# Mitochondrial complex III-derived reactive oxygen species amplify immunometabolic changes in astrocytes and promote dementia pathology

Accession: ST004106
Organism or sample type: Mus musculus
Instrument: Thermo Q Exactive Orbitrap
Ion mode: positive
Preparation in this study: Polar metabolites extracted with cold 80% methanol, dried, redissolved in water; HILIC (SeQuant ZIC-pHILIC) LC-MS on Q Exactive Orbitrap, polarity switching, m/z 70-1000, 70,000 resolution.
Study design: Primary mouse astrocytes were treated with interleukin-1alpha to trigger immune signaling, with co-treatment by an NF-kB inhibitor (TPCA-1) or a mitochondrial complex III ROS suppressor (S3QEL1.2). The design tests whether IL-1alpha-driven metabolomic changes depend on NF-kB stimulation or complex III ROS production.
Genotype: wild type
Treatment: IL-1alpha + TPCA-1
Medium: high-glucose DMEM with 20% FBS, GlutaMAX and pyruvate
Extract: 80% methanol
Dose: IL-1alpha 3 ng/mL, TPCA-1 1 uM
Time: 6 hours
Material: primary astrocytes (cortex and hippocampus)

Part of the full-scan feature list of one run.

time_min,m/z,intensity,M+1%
11.57,279.154,1.2e5,-
11.57,97.039,1.1e5,-
11.57,166.047,7.5e4,-
11.57,451.056,5.4e4,-
11.57,374.036,4.8e4,-
11.57,124.075,4.5e4,-
11.59,200.032,2.1e5,-
11.59,345.126,1.6e5,-
11.59,373.163,1.4e5,-
11.59,443.090,1.0e5,-
11.59,331.147,7.5e4,-
11.59,244.066,6.5e4,-
11.59,206.102,6.3e4,-
11.59,347.228,6.3e4,-
11.59,274.068,4.0e4,-
11.61,206.040,2.8e5,-
11.61,271.103,1.9e5,-
11.61,293.084,1.7e5,-
11.61,169.058,1.4e5,-
11.61,367.095,1.3e5,-
11.61,162.094,1.1e5,-
11.61,367.109,7.6e4,-
11.61,169.133,6.2e4,-
11.61,511.095,6.0e4,-
11.61,465.072,3.8e4,-
11.61,231.123,3.7e4,-
11.61,318.176,3.6e4,-
11.63,225.071,3.6e5,10
11.63,162.085,2.9e5,-
11.63,304.016,6.3e4,-
11.63,158.096,5.9e4,-
11.63,318.032,5.8e4,-
11.63,145.062,5.4e4,-
11.63,172.096,3.7e4,-
11.63,144.073,3.6e4,-
11.63,207.124,3.4e4,-
11.65,153.066,5.7e4,-
11.65,318.202,4.4e4,-
11.65,438.218,4.2e4,-
11.65,99.074,4.2e4,-
11.65,178.108,3.9e4,-
11.65,373.321,3.9e4,-
11.65,339.077,3.8e4,-
11.65,156.102,3.7e4,-
11.65,160.097,3.5e4,-
11.67,290.134,6.3e4,-
11.67,319.080,5.6e4,-
11.67,415.059,5.5e4,-
11.67,241.154,4.8e4,-
11.67,119.083,4.4e4,-
11.67,135.042,4.4e4,-
11.67,120.055,4.3e4,-
11.69,116.034,3.7e5,-
11.69,178.008,3.7e5,-
11.69,157.061,3.0e5,-
11.69,273.119,2.4e5,-
11.69,289.051,1.4e5,-
11.69,291.129,1.2e5,-
11.69,311.033,1.2e5,-
11.69,303.067,1.0e5,-
11.69,325.048,9.7e4,-
11.69,216.035,8.6e4,-
11.69,142.948,8.4e4,-
11.69,238.066,6.3e4,-
11.69,263.123,5.7e4,-
11.69,262.150,5.3e4,-
11.69,314.074,4.8e4,-
11.69,117.102,4.3e4,-
11.69,442.052,4.2e4,-
11.69,421.111,3.8e4,-
11.71,298.101,2.4e5,-
11.71,74.023,1.4e5,-
11.71,156.964,1.0e5,-
11.71,241.079,9.9e4,-
11.71,498.218,6.6e4,-
11.71,238.017,6.3e4,-
11.71,532.186,5.8e4,-
11.71,401.043,5.8e4,-
11.71,463.097,5.7e4,-
11.71,257.061,5.5e4,-
11.71,125.090,3.8e4,-
11.71,309.032,3.6e4,-
11.71,202.122,3.5e4,-
11.73,190.070,1.3e5,-
11.73,255.058,6.1e4,-
11.73,115.050,4.7e4,-
11.73,188.091,4.7e4,-
11.73,247.128,4.6e4,-
11.73,127.058,4.2e4,-
11.73,604.104,3.7e4,-
11.73,127.050,3.6e4,-
11.75,204.086,1.6e5,-
11.75,207.081,7.9e4,-
11.75,118.090,6.6e4,-
11.75,422.125,5.7e4,-
11.75,233.076,5.5e4,-
11.75,140.082,4.9e4,-
11.75,168.051,3.9e4,-
11.75,448.069,3.7e4,-
11.77,232.140,2.5e5,-
